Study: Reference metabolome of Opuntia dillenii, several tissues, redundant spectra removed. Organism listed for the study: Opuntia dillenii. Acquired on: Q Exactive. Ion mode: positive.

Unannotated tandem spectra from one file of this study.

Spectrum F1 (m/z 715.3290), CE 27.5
mz,intensity
69.8798,2
321.0472,1
531.2465,1
618.2137,1
715.3297,100

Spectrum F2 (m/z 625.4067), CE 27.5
mz,intensity
60.0765,1
67.0549,2
77.0043,1
79.0548,1
81.0705,2
91.0549,1
93.0704,1
95.0861,2
105.0701,1
107.0862,1
157.1010,1
560.9620,1
576.2127,1
625.4065,100

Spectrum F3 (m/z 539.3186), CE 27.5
mz,intensity
57.0706,1
59.0500,1
69.0341,1
71.0813,1
73.0292,1
81.0337,1
81.0706,1
83.0862,1
85.0290,1
85.1017,1
95.0860,1
109.0290,1
109.1020,1
111.0443,1
127.0394,1
239.2351,1
313.2761,1
539.3188,100

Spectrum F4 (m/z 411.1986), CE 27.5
mz,intensity
70.0658,1
81.0705,1
86.0970,1
249.1457,1
317.0651,1
388.9941,1
402.9721,1
411.1986,100

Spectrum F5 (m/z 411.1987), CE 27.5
mz,intensity
69.0342,1
70.0659,1
72.0813,1
84.0813,1
267.1443,1
288.0875,1
411.1985,100

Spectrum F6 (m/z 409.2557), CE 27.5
mz,intensity
81.0705,1
93.0701,1
119.0853,1
141.8331,1
275.2000,1
409.2556,100

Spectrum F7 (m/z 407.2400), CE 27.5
mz,intensity
70.0657,3
88.0965,1
241.2792,1
301.2923,4
407.2401,100

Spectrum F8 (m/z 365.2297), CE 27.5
mz,intensity
56.9658,2
67.0548,3
79.0548,3
91.0548,3
109.9993,2
117.0701,2
133.1012,2
145.1015,2
148.8630,2
203.0537,3
229.0757,3
267.1435,3
273.1831,2
284.1283,3
285.1548,2
310.1358,2
315.1568,2
365.2299,100

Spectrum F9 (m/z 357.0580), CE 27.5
mz,intensity
57.0875,3
60.9585,5
70.0660,4
72.0812,3
73.8804,3
75.8951,3
84.0815,3
85.0290,8
86.0969,6
97.0287,4
104.9845,3
134.0070,3
142.1780,3
153.0134,5
179.0126,3
219.0189,4
236.9890,7
254.9997,7
289.0250,5
298.8049,4
333.0158,8
357.0578,100

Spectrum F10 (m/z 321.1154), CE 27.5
mz,intensity
98.9759,1
119.0193,1
131.0189,1
133.0341,1
141.0662,1
145.0347,1
157.0345,1
159.0632,1
173.0292,1
219.0718,1
221.0515,1
231.0716,1
245.0513,1
321.1156,100

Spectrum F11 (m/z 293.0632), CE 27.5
mz,intensity
61.8877,4
83.9376,4
143.0190,10
156.0340,5
161.0299,5
173.0295,10
203.0397,10
293.0626,100

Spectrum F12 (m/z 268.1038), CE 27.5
mz,intensity
136.0617,100
268.1038,5

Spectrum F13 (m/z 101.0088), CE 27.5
mz,intensity
56.0503,54
56.9655,28
57.0456,9
58.9615,12
59.0612,100
59.9994,10
60.0451,21
60.9585,16
72.0815,8
82.0145,14
83.0151,49
84.0117,12
84.0452,8
101.0089,90

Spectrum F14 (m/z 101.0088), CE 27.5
mz,intensity
56.0503,54
56.9655,28
57.0456,9
58.9615,12
59.0612,100
59.9994,10
60.0451,21
60.9585,16
72.0815,8
82.0145,14
83.0151,49
84.0117,12
84.0452,8
101.0089,90
